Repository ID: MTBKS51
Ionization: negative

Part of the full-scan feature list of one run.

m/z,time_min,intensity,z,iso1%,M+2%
375.713,16.00,9.1e0,-,-,-
184.861,16.01,2.9e1,-,-,-
713.185,16.01,2.6e1,-,-,-
308.756,16.01,1.5e1,-,-,-
132.924,16.01,1.0e1,-,-,-
837.485,16.02,2.7e1,1,59,-
925.229,16.02,2.2e1,-,-,-
272.785,16.02,2.0e1,-,-,-
276.787,16.03,1.4e1,-,-,-
208.830,16.03,1.2e1,-,-,-
201.856,16.04,3.3e1,-,-,-
265.159,16.04,1.0e1,-,-,-
816.501,16.05,1.6e1,-,-,-
299.779,16.06,1.5e1,-,-,-
234.822,16.07,3.4e1,-,-,-
102.939,16.07,2.1e1,-,-,-
425.377,16.07,1.6e1,-,-,-
697.496,16.07,1.1e1,-,-,-
1001.249,16.08,1.2e1,-,-,-
263.167,16.08,2.2e1,-,-,-
144.924,16.09,3.4e1,-,-,-
184.867,16.09,2.5e1,-,-,-
406.271,16.10,3.1e1,-,-,-
310.736,16.10,1.4e1,-,-,-
123.909,16.10,5.9e0,-,-,-
125.929,16.11,3.9e1,-,-,-
901.673,16.11,1.8e1,-,-,-
102.933,16.11,1.6e1,-,-,-
479.316,16.11,1.4e1,-,-,-
118.903,16.12,1.9e1,-,-,-
132.863,16.12,8.1e0,-,-,-
839.483,16.13,9.8e0,-,-,-
488.618,16.13,7.1e0,-,-,-
293.185,16.13,2.5e1,-,-,-
236.821,16.13,1.8e1,-,-,-
183.862,16.13,1.8e1,-,-,-
465.328,16.13,1.8e1,-,-,-
202.864,16.13,1.5e1,-,-,-
123.905,16.13,1.1e1,-,-,-
197.861,16.14,1.1e1,-,-,-
214.860,16.14,7.1e0,-,-,-
805.622,16.15,2.7e1,-,-,-
325.188,16.15,2.3e1,-,-,-
218.824,16.15,2.3e1,-,-,-
901.623,16.15,1.4e1,-,-,-
339.195,16.15,1.1e1,-,-,-
713.180,16.16,2.7e1,-,-,-
306.756,16.16,1.2e1,-,-,-
118.926,16.17,1.8e1,-,-,-
293.182,16.18,3.5e1,-,-,-
218.829,16.18,3.1e1,-,-,-
655.510,16.18,2.4e1,-,-,-
485.297,16.19,2.6e1,-,-,-
433.329,16.19,1.6e1,-,-,-
174.865,16.19,1.4e1,-,-,-
219.836,16.19,1.0e1,-,-,-
146.940,16.19,6.1e0,-,-,-
697.498,16.19,1.1e1,-,-,-
125.898,16.19,9.1e0,-,-,-
837.468,16.20,2.2e1,-,-,-
838.491,16.20,1.5e1,-,-,-
109.937,16.20,1.0e1,-,-,-
685.503,16.21,3.3e1,-,-,-
135.899,16.22,1.4e1,-,-,-
795.601,16.22,5.1e0,-,-,-
216.855,16.23,3.1e1,-,-,-
509.327,16.23,1.4e1,-,-,-
169.876,16.23,1.0e1,-,-,-
887.688,16.23,8.1e0,-,-,-
645.544,16.23,8.1e0,-,-,-
197.812,16.24,1.8e1,-,-,-
141.921,16.24,6.0e0,-,-,-
132.924,16.25,1.2e1,-,-,-
146.935,16.25,6.1e0,-,-,-
160.845,16.26,1.6e1,-,-,-
199.808,16.26,9.8e0,-,-,-
135.894,16.27,1.2e1,-,-,-
903.691,16.27,1.0e1,-,-,-
114.933,16.28,1.8e1,-,-,-
697.493,16.28,1.1e1,-,-,-
468.334,16.28,8.5e0,-,-,-
759.627,16.28,7.1e0,-,-,-
485.292,16.29,3.2e1,-,-,-
235.826,16.29,1.2e1,-,-,-
299.255,16.29,1.1e1,-,-,-
325.183,16.30,2.8e1,-,-,-
218.825,16.30,2.4e1,-,-,-
806.625,16.30,2.1e1,-,-,-
685.502,16.30,4.1e1,-,-,-
925.229,16.30,2.5e1,-,-,-
383.719,16.30,6.9e0,-,-,-
201.858,16.31,3.6e1,-,-,-
308.762,16.31,7.5e0,-,-,-
125.930,16.32,3.8e1,-,-,-
807.625,16.32,1.4e1,-,-,-
574.445,16.33,3.1e1,-,-,-
135.899,16.33,1.3e1,-,-,-
454.342,16.33,7.1e0,-,-,-
778.428,16.33,7.1e0,-,-,-
837.486,16.35,1.6e1,-,-,-
162.842,16.35,2.0e1,-,-,-
118.903,16.35,1.5e1,-,-,-
299.787,16.35,6.9e0,-,-,-
202.858,16.36,1.6e1,-,-,-
185.868,16.36,1.0e1,-,-,-
141.923,16.36,9.1e0,-,-,-
467.328,16.37,2.0e1,-,-,-
216.853,16.37,1.7e1,-,-,-
713.204,16.37,1.7e1,-,-,-
160.840,16.37,1.6e1,-,-,-
197.860,16.37,1.3e1,-,-,-
145.928,16.37,1.1e1,-,-,-
368.991,16.37,1.1e1,-,-,-
691.536,16.38,2.1e1,-,-,-
102.931,16.39,1.0e1,-,-,-
1001.249,16.39,8.1e0,-,-,-
153.874,16.39,8.1e0,-,-,-
406.279,16.40,3.3e1,-,-,-
954.555,16.40,2.0e1,1,40,-
308.754,16.40,7.1e0,-,-,-
144.926,16.41,2.8e1,-,-,-
902.687,16.41,2.3e1,-,-,-
160.848,16.41,2.0e1,-,-,-
236.820,16.41,1.6e1,-,-,-
806.630,16.41,2.4e1,-,-,-
164.836,16.41,1.1e1,-,-,-
409.273,16.41,9.1e0,-,-,-
155.868,16.41,7.1e0,-,-,-
575.424,16.42,5.4e0,-,-,-
198.865,16.43,1.8e1,-,-,-
135.900,16.43,1.5e1,-,-,-
325.182,16.44,2.2e1,-,-,-
509.353,16.44,1.4e1,-,-,-
481.434,16.44,9.3e0,-,-,-
793.639,16.44,5.1e0,-,-,-
264.166,16.45,9.1e0,-,-,-
118.927,16.46,1.7e1,-,-,-
182.989,16.46,9.1e0,-,-,-
241.804,16.46,5.9e0,-,-,-
707.514,16.46,5.1e0,-,-,-
807.627,16.46,1.5e1,-,-,-
670.484,16.47,1.2e1,-,-,-
459.340,16.47,8.3e0,-,-,-
613.452,16.48,3.0e1,-,-,-
195.814,16.48,2.2e1,-,-,-
926.253,16.48,1.9e1,-,-,-
805.635,16.49,3.8e1,-,-,-
234.825,16.49,3.7e1,-,-,-
184.870,16.50,2.0e1,-,-,-
145.931,16.50,5.1e0,-,-,-
465.331,16.51,2.4e1,-,-,-
118.898,16.51,1.6e1,-,-,-
711.491,16.52,3.3e1,-,-,-
144.921,16.52,3.0e1,-,-,-
509.330,16.52,2.1e1,-,-,-
135.895,16.52,1.1e1,-,-,-
925.227,16.52,3.2e1,1,62,-
132.925,16.52,6.1e0,-,-,-
901.670,16.53,3.5e1,-,-,-
669.461,16.53,2.6e1,1,50,-
806.640,16.53,2.1e1,-,-,-
120.997,16.54,2.3e1,-,-,-
492.107,16.54,5.1e0,-,-,-
201.857,16.55,3.2e1,-,-,-
614.459,16.55,1.5e1,-,-,-
406.280,16.56,2.6e1,-,-,-
717.575,16.56,9.1e0,-,-,-
169.880,16.56,8.1e0,-,-,-
467.325,16.57,2.1e1,-,-,-
779.441,16.57,1.9e1,-,-,-
425.365,16.57,8.2e0,-,-,-
808.605,16.57,7.0e0,-,-,-
293.182,16.57,2.1e1,-,-,-
668.513,16.57,7.5e0,-,-,-
263.163,16.59,2.5e1,-,-,-
114.934,16.59,1.2e1,-,-,-
264.168,16.59,9.1e0,-,-,-
132.994,16.59,8.1e0,-,-,-
682.530,16.59,8.1e0,-,-,-
183.854,16.59,5.8e0,-,-,-
713.484,16.60,3.7e1,-,-,-
184.866,16.60,2.5e1,-,-,-
714.186,16.60,1.4e1,-,-,-
485.285,16.61,2.2e1,-,-,-
236.820,16.61,1.5e1,-,-,-
611.432,16.61,7.1e0,-,-,-
144.926,16.62,3.1e1,-,-,-
805.624,16.63,4.1e1,-,-,-
135.899,16.63,1.5e1,-,-,-
806.629,16.63,3.4e1,-,-,-
691.540,16.63,2.1e1,-,-,-
118.904,16.63,1.4e1,-,-,-
293.173,16.64,2.6e1,-,-,-
184.864,16.64,2.2e1,1,23,-
927.244,16.64,9.1e0,-,-,-
637.146,16.65,1.3e1,-,-,-
118.925,16.65,9.4e0,-,-,-
250.145,16.65,7.1e0,-,-,-
321.228,16.66,4.3e0,-,-,-
406.274,16.67,2.5e1,-,-,-
692.548,16.67,1.3e1,-,-,-
162.837,16.67,1.2e1,-,-,-
201.854,16.68,3.0e1,-,-,-
473.277,16.68,6.1e0,-,-,-
641.423,16.68,1.3e1,-,-,-
132.995,16.68,8.1e0,-,-,-
754.558,16.68,4.1e0,-,-,-
201.859,16.69,2.7e1,-,-,-
144.927,16.70,3.9e1,-,-,-
263.170,16.70,2.1e1,-,-,-
713.176,16.71,3.1e1,-,-,-
925.239,16.71,2.6e1,-,-,-
709.582,16.71,1.4e1,-,-,-
789.205,16.71,1.0e1,-,-,-
764.592,16.72,2.0e1,-,-,-
265.152,16.72,8.1e0,-,-,-
509.324,16.74,2.0e1,-,-,-
118.900,16.74,1.6e1,-,-,-
727.501,16.74,9.7e0,-,-,-
293.184,16.75,1.8e1,-,-,-
481.328,16.76,2.3e1,-,-,-
691.544,16.76,2.2e1,-,-,-
926.243,16.76,2.2e1,-,-,-
637.162,16.76,1.6e1,-,-,-
563.434,16.76,1.1e1,-,-,-
160.845,16.76,1.0e1,-,-,-
916.594,16.77,1.8e1,-,-,-
197.812,16.77,1.7e1,-,-,-
132.871,16.77,8.1e0,-,-,-
819.499,16.77,5.1e0,-,-,-
683.502,16.78,3.7e1,-,-,-
144.922,16.78,3.3e1,-,-,-
766.580,16.78,6.1e0,-,-,-
452.330,16.79,3.9e1,-,-,-
759.603,16.79,2.1e1,-,-,-
135.900,16.79,1.7e1,-,-,-
573.428,16.79,1.4e1,-,-,-
712.534,16.79,7.1e0,-,-,-
125.930,16.79,1.8e1,-,-,-
168.985,16.80,7.6e0,-,-,-
822.595,16.80,5.1e0,-,-,-
902.680,16.81,1.6e1,-,-,-
468.336,16.81,1.0e1,-,-,-
219.830,16.83,1.2e1,-,-,-
409.283,16.83,1.1e1,-,-,-
201.856,16.84,2.6e1,-,-,-
667.505,16.84,1.3e1,-,-,-
760.612,16.84,1.3e1,-,-,-
160.845,16.84,1.1e1,-,-,-
264.171,16.84,9.1e0,-,-,-
234.821,16.85,4.1e1,-,-,-
713.192,16.85,2.8e1,-,-,-
184.863,16.85,2.4e1,-,-,-
383.186,16.85,1.7e1,-,-,-
697.522,16.85,3.3e1,-,-,-
713.511,16.85,2.1e1,-,-,-
527.394,16.85,2.0e1,-,-,-
681.522,16.85,1.8e1,-,-,-
573.434,16.85,1.4e1,-,-,-
947.230,16.85,9.1e0,-,-,-
263.168,16.86,2.9e1,-,-,-
283.260,16.86,1.2e1,-,-,-
406.277,16.87,2.8e1,-,-,-
764.569,16.87,2.1e1,-,-,-
466.341,16.87,1.6e1,-,-,-
102.934,16.87,1.3e1,-,-,-
926.226,16.88,2.0e1,-,-,-
114.936,16.88,1.3e1,-,-,-
496.333,16.88,7.2e0,-,-,-
736.148,16.88,4.1e0,-,-,-
481.337,16.89,3.0e1,1,37,-
339.196,16.89,1.1e1,-,-,-
613.453,16.90,1.7e1,-,-,-
683.501,16.90,3.0e1,-,-,-
216.851,16.90,1.3e1,-,-,-
264.166,16.90,1.1e1,-,-,-
806.621,16.91,3.8e1,1,61,-
691.535,16.91,2.8e1,-,-,-
709.540,16.91,1.6e1,-,-,-
902.678,16.91,1.4e1,-,-,-
627.464,16.91,6.1e0,-,-,-
763.573,16.94,3.3e1,-,-,-
182.987,16.95,1.4e1,-,-,-
692.531,16.95,1.4e1,-,-,-
685.539,16.95,1.1e1,-,-,-
669.515,16.96,2.0e1,-,-,-
218.825,16.96,3.1e1,-,-,-
686.377,16.97,1.6e1,-,-,-
717.558,16.97,1.5e1,-,-,-
789.219,16.97,1.2e1,-,-,-
760.619,16.98,1.5e1,-,-,-
452.326,16.99,2.5e1,-,-,-
118.929,16.99,1.1e1,-,-,-
438.342,17.00,2.4e1,-,-,-
573.423,17.00,1.6e1,-,-,-
234.824,17.01,3.7e1,-,-,-
216.845,17.01,1.6e1,-,-,-
637.157,17.01,1.4e1,-,-,-
1002.259,17.01,9.1e0,-,-,-
485.288,17.01,2.6e1,-,-,-
926.221,17.01,1.5e1,-,-,-
132.993,17.01,1.0e1,-,-,-
727.481,17.01,8.5e0,-,-,-
692.547,17.02,1.7e1,-,-,-
709.555,17.02,1.3e1,-,-,-
496.354,17.03,3.8e1,-,-,-
135.892,17.03,2.9e1,-,-,-
184.866,17.03,2.1e1,-,-,-
695.549,17.03,1.9e1,-,-,-
132.868,17.03,1.6e1,-,-,-
711.543,17.03,9.1e0,-,-,-
425.104,17.03,8.1e0,-,-,-
751.594,17.03,8.1e0,-,-,-
118.904,17.05,3.2e1,-,-,-
807.626,17.05,2.2e1,-,-,-
160.848,17.05,2.1e1,-,-,-
197.816,17.05,2.0e1,-,-,-
195.813,17.05,1.8e1,-,-,-
685.498,17.05,1.5e1,-,-,-
114.939,17.05,1.4e1,-,-,-
202.858,17.05,1.3e1,-,-,-
902.679,17.05,1.0e1,-,-,-
198.868,17.06,2.4e1,-,-,-
452.415,17.06,4.1e1,-,-,-
683.502,17.06,3.4e1,-,-,-
201.858,17.07,4.0e1,-,-,-
219.828,17.07,1.8e1,-,-,-
293.183,17.07,1.7e1,-,-,-
182.993,17.07,1.1e1,-,-,-
737.596,17.07,1.1e1,-,-,-
178.844,17.08,1.1e1,-,-,-
183.858,17.08,8.1e0,-,-,-
714.195,17.09,1.5e1,-,-,-
299.261,17.09,7.1e0,-,-,-
176.840,17.09,6.1e0,-,-,-
700.516,17.10,2.9e1,-,-,-
325.190,17.10,2.0e1,-,-,-
102.937,17.10,1.6e1,-,-,-
709.537,17.10,1.5e1,-,-,-
150.890,17.10,1.3e1,-,-,-
185.871,17.10,8.1e0,-,-,-
691.541,17.11,3.0e1,-,-,-
695.537,17.11,1.7e1,-,-,-
901.654,17.11,1.6e1,-,-,-
438.356,17.11,1.6e1,-,-,-
790.247,17.11,7.1e0,-,-,-
263.166,17.12,2.6e1,-,-,-
653.486,17.12,2.4e1,-,-,-
641.411,17.12,1.2e1,-,-,-
480.328,17.12,2.7e1,-,-,-
717.565,17.12,1.0e1,-,-,-
485.291,17.13,3.3e1,-,-,-
395.257,17.13,1.8e1,-,-,-
901.661,17.13,1.6e1,-,-,-
293.176,17.13,1.6e1,-,-,-
137.896,17.13,1.5e1,-,-,-
707.512,17.13,8.1e0,-,-,-
713.192,17.14,2.5e1,-,-,-
184.865,17.14,2.5e1,-,-,-
649.249,17.14,2.3e1,-,-,-
222.844,17.14,1.6e1,-,-,-
197.807,17.14,1.3e1,-,-,-
132.993,17.14,8.1e0,-,-,-
865.616,17.14,7.1e0,-,-,-
714.182,17.15,1.4e1,-,-,-
118.932,17.15,1.2e1,-,-,-
457.309,17.15,7.1e0,-,-,-
406.278,17.16,3.4e1,-,-,-
713.511,17.16,1.4e1,-,-,-
654.511,17.16,1.3e1,-,-,-
684.485,17.16,1.2e1,-,-,-
667.501,17.16,1.1e1,-,-,-
1339.003,17.16,5.5e0,-,-,-
925.232,17.17,3.4e1,1,59,-
573.380,17.17,1.4e1,-,-,-
125.930,17.17,1.5e1,-,-,-
902.625,17.17,1.0e1,-,-,-
712.505,17.17,6.2e0,-,-,-
425.106,17.18,1.0e1,-,-,-
176.845,17.18,8.1e0,-,-,-
197.857,17.19,1.2e1,-,-,-
808.643,17.19,1.1e1,-,-,-
326.188,17.19,5.1e0,-,-,-
453.375,17.20,3.8e1,-,-,-
699.496,17.20,3.4e1,-,-,-
118.927,17.20,1.2e1,-,-,-
237.815,17.21,8.1e0,-,-,-
527.446,17.22,2.6e1,-,-,-
135.897,17.23,3.8e1,-,-,-
132.901,17.23,1.7e1,-,-,-
709.560,17.23,2.8e1,-,-,-
572.442,17.23,1.6e1,-,-,-
114.937,17.23,1.6e1,-,-,-
264.163,17.23,9.1e0,-,-,-
218.823,17.24,3.5e1,-,-,-
925.248,17.24,2.8e1,-,-,-
1352.026,17.24,6.1e0,-,-,-
437.347,17.25,2.6e1,-,-,-
693.539,17.25,1.1e1,-,-,-
701.527,17.25,9.1e0,-,-,-
